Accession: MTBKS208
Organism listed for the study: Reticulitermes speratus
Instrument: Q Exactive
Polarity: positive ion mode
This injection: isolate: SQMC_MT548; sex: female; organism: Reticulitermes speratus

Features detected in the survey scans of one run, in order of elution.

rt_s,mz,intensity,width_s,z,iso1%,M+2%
3256,384.3471,8.0e4,771,-,-,-
3256,336.1054,3.3e4,92,-,-,-
3258,306.2635,3.6e4,41,-,-,-
3260,481.0155,3.0e4,33,-,-,-
3262,302.1963,2.2e4,89,-,-,-
3264,435.0769,3.2e4,76,-,-,-
3264,512.8475,2.8e4,56,-,-,-
3266,471.0434,2.5e4,27,-,-,-
3266,465.1444,2.4e4,72,-,-,-
3266,241.1798,2.3e4,269,-,-,-
3271,232.1695,2.5e4,39,-,-,-
3277,228.1958,1.2e5,895,-,-,-
3277,245.0952,4.3e4,252,-,-,-
3277,614.1809,2.5e4,30,-,-,-
3277,381.0185,2.4e4,107,-,-,-
3277,286.2376,2.3e4,223,-,-,-
3279,482.4054,8.2e4,448,-,-,-
3279,304.2337,5.4e4,25,-,-,-
3279,630.7706,5.2e4,12,-,-,-
3279,589.8953,3.2e4,44,-,-,-
3279,495.9057,2.4e4,17,-,-,-
3281,229.1434,2.6e4,249,-,-,-
3285,237.1485,2.4e4,135,-,-,-
3287,481.0153,3.0e4,12,-,-,-
3287,612.0979,2.2e4,67,-,-,-
3290,457.2717,4.2e4,60,-,-,-
3290,311.1101,4.0e4,221,-,-,-
3290,304.3083,3.5e4,10,-,-,-
3290,416.1788,2.3e4,14,-,-,-
3294,287.2049,2.6e4,70,-,-,-
3294,436.3421,2.5e4,10,-,-,-
3294,428.3818,2.5e4,42,-,-,-
3295,630.7703,6.2e4,12,-,-,-
3295,690.8282,4.4e4,18,-,-,-
3295,627.8199,3.2e4,19,-,-,-
3295,532.8557,2.3e4,20,-,-,-
3298,225.1485,3.4e4,150,-,-,-
3298,386.2225,2.5e4,42,-,-,-
3298,601.9140,2.4e4,48,-,-,-
3298,233.1535,2.3e4,175,-,-,-
3300,255.1591,2.7e4,54,-,-,-
3300,403.9254,2.2e4,15,-,-,-
3302,790.5889,3.9e4,78,-,-,-
3306,236.1726,2.4e4,433,-,-,-
3308,304.2998,3.1e4,33,-,-,-
3308,463.1972,3.0e4,135,-,-,-
3310,576.9066,2.5e4,94,-,-,-
3312,483.0154,5.7e4,264,-,-,-
3314,687.8778,5.8e4,16,-,-,-
3314,328.0113,3.5e4,253,-,-,-
3314,304.1944,2.4e4,12,-,-,-
3314,410.7868,2.3e4,16,-,-,-
3318,335.2213,2.3e4,105,-,-,-
3320,251.0003,2.3e4,100,-,-,-
3322,273.2060,2.5e4,121,-,-,-
3324,439.9885,2.9e4,84,-,-,-
3327,655.9254,2.6e4,211,-,-,-
3331,394.3529,5.3e4,544,-,-,-
3331,304.3032,3.5e4,23,-,-,-
3331,440.9685,2.3e4,302,-,-,-
3333,359.9934,8.7e4,330,-,-,-
3333,244.1907,5.4e4,651,-,-,-
3333,702.5367,5.4e4,721,-,-,-
3333,238.0498,3.0e4,190,-,-,-
3333,251.9983,2.4e4,135,-,-,-
3335,271.2267,4.4e4,537,-,-,-
3335,367.9908,2.6e4,17,-,-,-
3335,747.5666,2.6e4,74,-,-,-
3335,571.4613,2.5e4,161,-,-,-
3335,353.9416,2.3e4,89,-,-,-
3337,304.1886,3.9e4,40,-,-,-
3337,283.2630,2.7e4,277,-,-,-
3340,263.0504,3.2e4,19,-,-,-
3340,339.3450,3.0e4,268,-,-,-
3340,381.0185,2.4e4,28,-,-,-
3341,304.1977,2.5e4,17,-,-,-
3341,384.0173,2.3e4,107,-,-,-
3346,368.9851,5.2e4,386,-,-,-
3348,511.0951,2.4e4,76,-,-,-
3350,327.0779,1.2e5,942,1,26,-
3350,421.3219,3.0e4,145,-,-,-
3352,528.9042,4.2e4,115,-,-,-
3352,358.9954,3.5e4,168,-,-,-
3352,416.1788,2.7e4,39,-,-,-
3352,257.0948,2.5e4,112,-,-,-
3352,289.1406,2.4e4,325,-,-,-
3354,304.3071,4.4e4,32,-,-,-
3354,392.9939,3.1e4,61,-,-,-
3354,341.0656,2.4e4,123,-,-,-
3354,332.2794,2.3e4,59,-,-,-
3361,258.2426,2.9e4,249,-,-,-
3361,352.1192,2.9e4,355,-,-,-
3365,362.0455,4.1e4,333,-,-,-
3365,304.1933,3.4e4,32,-,-,-
3367,272.0649,3.9e4,135,-,-,-
3369,403.0016,2.9e4,34,-,-,-
3371,746.5630,4.3e4,36,-,-,-
3371,403.0752,3.1e4,140,-,-,-
3371,385.3508,2.8e4,38,-,-,-
3371,1221.9917,2.5e4,19,-,-,-
